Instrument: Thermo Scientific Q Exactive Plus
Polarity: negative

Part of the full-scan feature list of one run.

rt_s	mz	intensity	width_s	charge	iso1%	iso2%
530	363.179	1.0e5	3	-	-	-
530	387.239	1.2e5	4	1	21	-
531	257.130	5.8e5	3	1	16	-
531	443.156	1.4e5	3	1	22	-
531	389.219	1.3e5	4	1	21	-
531	391.141	1.2e5	3	1	18	-
532	327.145	1.3e5	4	1	17	-
532	253.051	1.2e5	4	1	15	-
532	327.218	9.6e4	8	1	21	-
532	389.125	6.9e5	4	1	22	2
532	1119.661	6.5e5	3	1	51	18
532	146.966	4.8e5	13	-	-	-
532	519.209	4.3e5	3	1	24	7
532	155.108	9.9e4	4	-	-	-
532	482.288	9.4e4	6	1	26	-
533	1043.627	1.6e5	3	1	49	16
533	319.131	1.0e5	3	1	18	-
533	383.154	1.2e5	3	1	21	-
534	345.229	2.6e5	11	1	20	-
534	315.136	1.0e5	4	-	-	-
535	359.172	3.0e5	6	1	19	-
535	1133.640	1.1e5	6	-	-	-
536	457.210	2.3e5	4	1	23	-
536	269.140	1.7e5	5	1	20	-
536	319.167	6.1e5	4	1	20	3
536	469.281	3.2e5	3	1	24	-
536	257.166	3.1e5	5	1	17	-
536	365.172	2.6e5	5	1	21	-
536	423.275	1.7e5	3	1	28	-
536	329.161	1.4e5	8	1	20	-
536	301.156	1.3e5	5	1	18	-
536	271.155	1.2e5	12	1	16	-
537	287.150	2.5e5	3	1	14	28
538	1163.688	5.4e5	3	1	60	22
538	260.129	2.7e5	3	1	17	-
538	189.858	9.3e4	70	-	-	-
539	318.171	2.5e5	4	1	16	-
539	487.237	2.6e5	3	1	27	-
539	1087.634	1.3e5	3	1	63	25
539	229.108	1.0e5	3	-	-	-
540	416.198	1.0e5	3	1	29	-
540	354.102	1.8e5	4	1	15	-
540	255.161	1.3e5	4	1	16	-
540	617.262	1.0e5	3	1	37	13
541	258.114	6.5e5	3	1	15	-
541	333.146	2.1e5	4	1	19	-
541	318.117	1.2e5	3	1	29	-
541	375.203	8.3e5	4	1	19	-
541	517.229	3.2e5	4	1	23	6
541	389.125	1.9e5	4	1	21	-
541	347.162	1.6e5	4	1	16	-
542	380.147	5.1e5	3	1	18	-
542	273.171	1.3e5	6	1	15	-
542	385.138	1.0e5	3	1	23	-
542	357.204	8.9e4	5	1	19	-
542	501.217	3.6e5	3	1	25	-
542	490.277	2.3e5	3	1	25	-
542	405.203	9.3e4	4	-	-	-
543	245.140	3.3e5	3	1	12	-
543	487.183	1.4e5	4	1	31	-
544	563.235	5.2e5	4	1	29	7
544	464.186	2.1e5	4	1	24	-
544	447.206	1.9e5	4	1	19	-
544	214.880	1.1e5	86	-	-	-
545	187.861	1.4e5	71	-	-	-
546	1131.662	1.1e5	3	1	53	22
546	927.556	9.2e4	3	1	47	-
546	269.140	1.3e5	3	1	16	-
547	313.109	9.5e4	4	1	21	-
547	278.140	9.3e4	4	1	14	-
548	146.966	5.1e5	3	-	-	-
548	323.114	1.2e5	3	1	17	-
548	345.229	3.9e5	6	1	20	3
548	354.102	1.1e5	4	1	17	-
549	487.238	1.8e5	3	1	23	-
549	453.286	8.2e5	3	1	28	5
549	407.280	5.3e5	3	1	25	4
549	375.203	4.3e5	3	1	18	-
550	429.196	1.7e5	4	1	21	-
550	631.278	1.3e5	3	1	38	-
551	267.124	2.6e5	3	1	14	-
551	416.198	1.2e5	3	1	24	-
552	466.293	3.6e5	4	1	25	5
552	375.102	1.8e5	3	-	-	-
552	347.162	1.5e5	3	1	20	-
552	561.256	2.6e5	3	1	29	4
552	464.186	2.2e5	3	1	22	-
552	912.550	1.3e5	3	1	53	15
552	159.103	2.5e5	4	1	10	-
553	971.566	1.2e5	3	1	43	16
554	269.094	2.1e5	3	1	17	-
554	531.209	1.1e5	4	1	28	-
554	607.261	6.1e5	3	1	31	8
554	238.109	5.6e5	3	1	14	-
554	503.280	2.7e5	3	1	27	-
554	281.103	2.5e5	3	1	16	-
554	331.176	1.2e5	3	1	18	-
554	330.146	1.0e5	3	1	19	-
555	350.013	1.1e5	6	1	15	-
555	464.099	1.1e5	4	1	26	-
556	320.187	3.1e5	3	1	18	-
556	727.376	2.0e5	8	1	39	11
556	445.190	2.0e5	3	1	21	-
557	146.966	5.4e5	8	-	-	-
557	393.196	3.8e5	3	1	19	3
557	896.555	1.2e5	3	1	56	17
557	431.211	1.1e5	3	1	21	-
557	271.146	1.0e5	3	1	19	-
558	301.145	3.5e5	3	1	17	-
558	317.197	1.1e5	4	1	16	-
559	500.269	1.7e5	3	1	29	-
559	186.056	1.3e5	4	1	11	-
560	146.966	5.3e5	5	-	-	-
560	1015.594	1.1e5	3	1	56	15
560	316.135	1.5e5	31	-	-	-
561	355.177	3.5e5	7	1	19	-
561	605.282	1.9e5	3	1	31	-
562	255.067	5.9e5	4	1	16	-
562	352.086	1.2e5	4	1	18	-
563	559.274	2.4e5	3	1	28	6
563	542.283	1.4e5	3	1	27	-
563	387.109	1.3e5	6	1	21	-
564	285.041	1.7e5	4	1	18	-
564	314.140	1.6e5	3	1	20	-
564	651.287	6.3e5	4	-	-	-
564	575.235	1.0e5	4	1	25	-
564	269.140	8.8e4	8	-	-	-
565	587.288	1.8e5	3	1	35	-
566	385.093	6.3e5	3	1	22	3
566	193.051	2.4e5	3	1	9	-
566	487.237	2.0e5	3	1	27	-
566	592.323	9.4e4	2	-	-	-
566	287.056	5.4e5	3	1	14	-
566	445.190	2.2e5	4	1	22	-
566	271.155	9.8e4	10	1	13	-
567	1059.621	1.2e5	3	1	52	17
568	393.195	5.1e5	4	1	22	4
568	468.214	1.6e5	4	1	29	-
568	565.322	9.4e4	4	1	25	-
568	273.125	7.6e5	4	1	15	-
569	241.108	9.2e4	3	-	-	-
569	89.024	7.8e5	195	-	-	-
570	1179.637	7.9e5	3	1	72	29
570	359.208	2.9e5	3	1	23	-
570	674.319	2.0e5	4	1	36	11
570	605.340	1.9e5	3	1	35	-
570	611.285	4.8e5	5	1	42	7
570	657.290	2.1e5	4	1	36	-
570	625.280	1.7e5	4	1	34	32
570	267.124	1.5e5	3	1	18	-
570	689.227	1.5e5	4	1	39	19
570	131.071	1.1e5	29	-	-	-
570	649.308	2.5e5	3	1	34	9
570	674.281	1.5e5	6	-	-	-
570	315.128	1.2e5	21	2	32	-
570	389.218	9.9e4	4	-	-	-
570	373.187	9.4e4	8	1	23	-
571	363.193	2.3e5	3	1	23	-
573	695.313	6.3e5	3	1	33	9
573	272.093	4.2e5	3	1	16	-
573	352.086	1.4e5	5	1	15	-
574	385.093	3.6e5	3	1	21	-
574	341.103	3.1e5	3	1	18	-
574	1103.629	1.1e5	4	1	56	15
574	619.261	1.0e5	5	1	30	-
574	235.061	2.3e5	3	1	11	-
575	146.966	5.1e5	4	-	-	-
575	407.281	2.2e5	3	1	25	-
575	257.140	1.4e5	7	1	14	-
576	565.323	1.6e5	3	1	31	-
576	457.213	1.3e5	3	1	23	-
577	815.416	1.0e5	5	1	40	-
578	343.176	9.5e4	6	1	18	-
578	301.036	4.9e5	3	1	17	-
578	453.286	2.1e5	7	1	30	-
578	529.339	9.6e4	3	1	26	-
579	429.195	6.0e5	3	1	24	3
579	693.334	1.5e5	4	1	39	-
579	1147.655	1.1e5	3	1	51	19
579	413.255	1.0e5	5	1	27	-
580	331.046	4.0e5	4	1	21	-
581	359.208	3.0e5	5	1	21	-
581	532.263	2.2e5	3	1	21	-
581	515.271	1.6e5	4	1	27	-
581	528.250	1.3e5	3	1	29	-
581	413.201	1.1e5	3	1	19	-
581	739.340	5.5e5	3	1	37	10
581	313.108	1.7e5	4	1	21	-
581	423.275	9.9e4	6	1	29	-
582	146.966	5.0e5	2	-	-	-
582	536.323	3.4e5	3	1	31	6
582	469.281	1.3e5	3	1	29	-
583	301.202	1.2e5	10	1	19	-
583	569.334	1.4e5	4	1	37	-
583	403.234	1.4e5	6	1	22	-
583	415.188	9.9e4	5	1	25	-
584	508.328	1.9e5	3	1	30	-
585	418.281	1.8e5	4	1	22	-
585	435.271	1.3e5	5	1	20	-
585	371.171	1.4e5	6	1	21	13
585	146.966	5.7e5	4	-	-	-
585	653.339	3.3e5	10	1	34	9
585	458.276	1.1e5	3	-	-	-
586	565.323	1.7e5	10	1	29	-
586	737.360	1.4e5	3	1	36	-
586	485.222	1.1e5	3	1	29	-
586	331.119	9.7e4	3	-	-	-
586	273.171	1.9e5	4	1	15	-
587	307.073	3.9e5	4	1	19	-
587	370.068	2.1e5	3	1	20	-
587	448.282	1.1e5	3	1	31	-
587	483.333	8.7e4	3	1	31	-
587	146.966	6.5e5	4	-	-	-
587	331.177	2.3e5	3	1	17	-
587	188.072	9.7e4	3	-	-	-
587	334.002	9.5e4	4	1	13	-
588	783.389	5.2e5	3	1	37	10
588	453.286	4.4e5	3	1	29	4
588	513.344	1.1e5	3	1	30	-
590	499.328	1.5e5	3	1	37	-
590	357.192	2.1e5	8	1	16	-
590	545.279	1.2e5	3	1	32	-
591	413.255	2.6e5	3	1	23	-
591	466.199	1.7e5	3	1	25	-
591	301.166	1.1e5	6	-	-	-
591	407.281	1.8e5	3	1	26	-
592	413.201	6.8e5	3	1	23	-
593	330.171	2.5e5	3	-	-	-
593	781.409	1.0e5	3	1	46	-
593	403.234	2.0e5	4	1	21	-
593	442.191	1.2e5	3	1	25	-
594	299.187	9.5e4	4	1	17	-
594	262.145	4.3e5	4	1	17	-
594	469.281	3.4e5	3	1	28	-
594	423.275	1.7e5	3	1	25	-
594	432.243	1.4e5	4	1	24	-
594	325.141	9.9e4	4	1	19	-
595	827.416	4.3e5	4	1	37	11
595	468.214	4.1e5	4	1	29	-
595	412.180	2.6e5	4	1	25	5
595	359.172	1.4e5	4	1	21	-
596	445.190	3.4e5	4	1	24	-
596	450.298	1.3e5	4	1	29	-
596	214.145	9.5e4	4	-	-	-
597	285.182	3.3e5	3	1	13	-
597	348.178	1.5e5	4	1	13	-
598	458.276	1.1e5	10	1	27	-
599	311.150	1.0e5	9	1	20	-
599	439.107	9.1e4	4	1	23	-
600	332.187	6.7e5	3	1	19	3
600	146.966	4.9e5	3	-	-	-
600	395.183	1.1e5	3	1	19	-
600	825.437	9.7e4	3	1	42	-
600	565.323	3.3e5	4	1	29	4
601	466.199	3.3e5	3	1	28	-
601	443.175	1.8e5	3	1	23	-
601	411.239	1.4e5	4	1	22	-
601	391.180	9.0e4	6	1	20	-
602	871.469	3.8e5	3	1	45	12
602	397.169	2.3e5	4	1	20	-
602	467.265	9.4e4	7	1	28	-
602	273.171	9.0e4	3	1	14	-
603	409.190	2.9e5	10	1	19	5
604	260.129	5.9e5	4	1	15	-
604	146.966	5.4e5	4	-	-	-
604	468.214	7.9e5	3	1	27	5
605	485.222	2.1e5	5	1	26	-
605	513.344	1.0e5	7	-	-	-
605	469.281	8.8e5	3	1	24	-
605	423.276	4.0e5	3	1	25	-
605	869.490	9.1e4	3	1	41	-
606	310.178	1.1e5	4	-	-	-
606	369.192	1.8e5	5	1	23	-
606	301.166	1.1e5	4	1	20	-
607	214.145	1.3e5	4	-	-	-
607	492.333	4.6e5	3	1	33	6
608	475.268	7.8e5	4	1	26	6
608	146.966	7.2e5	7	-	-	-
608	470.275	5.9e5	3	1	29	5
608	492.297	5.2e5	3	1	29	5
608	915.498	4.4e5	3	1	49	19
608	443.256	2.6e5	3	1	29	26
608	492.259	2.4e5	3	1	24	-
608	491.286	1.4e5	17	-	-	-
608	837.598	1.3e5	3	1	53	-
608	514.279	1.1e5	3	1	26	-
608	553.210	9.8e4	3	1	24	29
608	543.255	8.8e4	4	1	40	-
609	815.592	7.0e5	3	1	56	15
609	682.432	1.5e5	3	1	39	-
609	536.323	1.2e5	3	1	31	-
609	393.195	1.2e5	16	-	-	-
609	565.322	1.6e5	4	1	34	-
609	473.222	1.1e5	3	-	-	-
609	259.155	9.3e4	3	-	-	-
609	257.082	3.7e5	4	1	16	-
609	450.297	1.1e5	5	1	29	-
610	504.293	1.9e5	3	1	29	-
610	529.284	1.0e5	8	1	26	-
610	320.151	4.1e5	4	1	20	-
610	337.141	3.9e5	5	1	19	-
610	359.162	3.7e5	5	1	22	-
610	281.088	2.8e5	4	-	-	-
610	429.250	1.9e5	14	-	-	-
610	310.122	1.5e5	4	1	19	35
611	605.298	1.0e5	9	1	34	-
612	411.239	4.9e5	4	1	22	-
612	385.187	3.4e5	6	1	20	-
612	357.192	2.5e5	9	1	20	-
612	271.062	2.3e5	4	1	15	-
612	509.270	1.5e5	3	1	27	-
613	344.162	2.6e5	4	1	19	-
613	592.397	9.7e4	3	-	-	-
613	450.196	8.8e4	3	1	39	-
613	959.508	2.9e5	4	1	46	16
614	237.113	1.4e5	3	1	15	-
614	303.172	8.9e4	3	1	20	-
614	403.234	3.1e5	6	1	17	-
615	146.966	5.2e5	8	-	-	-
615	381.228	5.8e5	4	1	22	4
615	373.187	4.6e5	8	1	19	-
616	342.171	1.3e5	4	-	-	-
616	513.344	1.2e5	7	1	33	-
617	179.108	9.3e4	3	1	11	-
617	464.302	4.6e5	3	1	30	6
617	511.328	2.3e5	3	1	31	-
619	421.260	3.7e5	3	1	28	-
619	467.265	3.1e5	4	1	25	-
619	1003.536	2.6e5	3	1	55	19
619	373.223	1.8e5	4	1	20	-
619	163.040	1.2e5	5	1	9	-
620	450.298	1.6e5	7	1	27	-
620	499.328	9.2e4	4	1	29	-
621	355.177	1.8e5	5	1	18	-
621	478.318	9.8e4	3	1	31	-
621	364.094	8.7e4	3	1	20	-
622	387.203	1.8e5	6	1	16	-
622	384.251	1.3e5	3	-	-	-
623	284.129	5.2e5	4	1	18	-
623	480.297	1.0e5	3	1	27	-
623	503.338	9.5e4	3	1	27	-
623	549.344	9.5e4	3	-	-	-
624	545.266	8.4e5	3	1	34	6
624	340.117	6.5e5	3	1	20	-
624	506.349	4.0e5	3	1	38	6
624	1047.564	3.2e5	3	1	58	18
624	386.122	1.9e5	3	1	18	-
624	313.166	1.8e5	4	1	19	-
624	308.106	1.7e5	4	1	18	31
624	372.054	1.5e5	4	1	16	17
624	84.009	1.1e5	8	-	-	-
624	159.045	1.1e5	3	-	-	-
624	178.978	9.3e4	216	-	-	-
625	758.380	9.6e4	2	1	53	-
625	484.274	9.5e4	3	-	-	-
625	381.229	3.0e5	4	1	24	-
625	959.508	9.7e4	5	1	49	-
626	225.114	1.3e5	8	1	14	-
627	607.314	3.6e5	9	-	-	-
627	497.312	1.8e5	4	1	33	-
628	453.286	2.8e5	4	1	29	-
628	407.280	2.2e5	3	1	27	-
628	1091.571	1.9e5	4	1	52	17
630	355.177	1.9e5	4	1	18	-
630	608.318	1.4e5	9	-	-	-
630	426.196	4.9e5	3	1	26	4
631	488.241	3.6e5	3	1	11	-
631	344.187	2.0e5	3	1	25	-
631	146.966	5.3e5	5	-	-	-
631	421.260	1.3e5	4	1	24	-
631	467.265	1.2e5	3	1	25	-
633	413.201	2.7e5	4	1	23	5
633	1135.598	1.5e5	3	1	53	19
633	529.339	1.4e5	4	1	32	-
633	567.318	9.2e4	3	1	30	-
633	227.129	6.8e5	4	1	12	-
633	343.213	3.2e5	7	1	20	-
633	357.192	2.5e5	9	1	19	-
634	453.287	3.2e5	3	1	26	-
635	146.966	5.9e5	4	-	-	-
635	273.077	6.6e5	4	1	15	-
635	450.298	1.4e5	4	1	26	-
635	513.290	1.1e5	5	1	28	-
635	373.169	8.8e4	4	1	19	-
635	405.265	2.2e5	4	1	26	-
635	375.185	9.5e4	4	1	19	-
636	248.130	1.6e5	4	1	16	-
636	429.196	1.2e5	4	1	23	-
636	351.218	1.1e5	3	1	22	-
637	485.222	8.5e5	4	1	26	-
637	271.062	3.0e5	4	1	16	-
637	271.155	1.3e5	4	1	15	-
637	1179.625	1.1e5	3	1	60	25
637	397.169	9.6e4	4	1	21	-
639	441.203	8.4e5	3	-	-	-
639	378.146	2.4e5	3	1	28	-
639	395.197	5.3e5	3	1	25	4
639	531.300	2.1e5	3	1	24	-
640	315.182	5.6e5	3	1	16	-
640	569.334	1.5e5	3	-	-	-
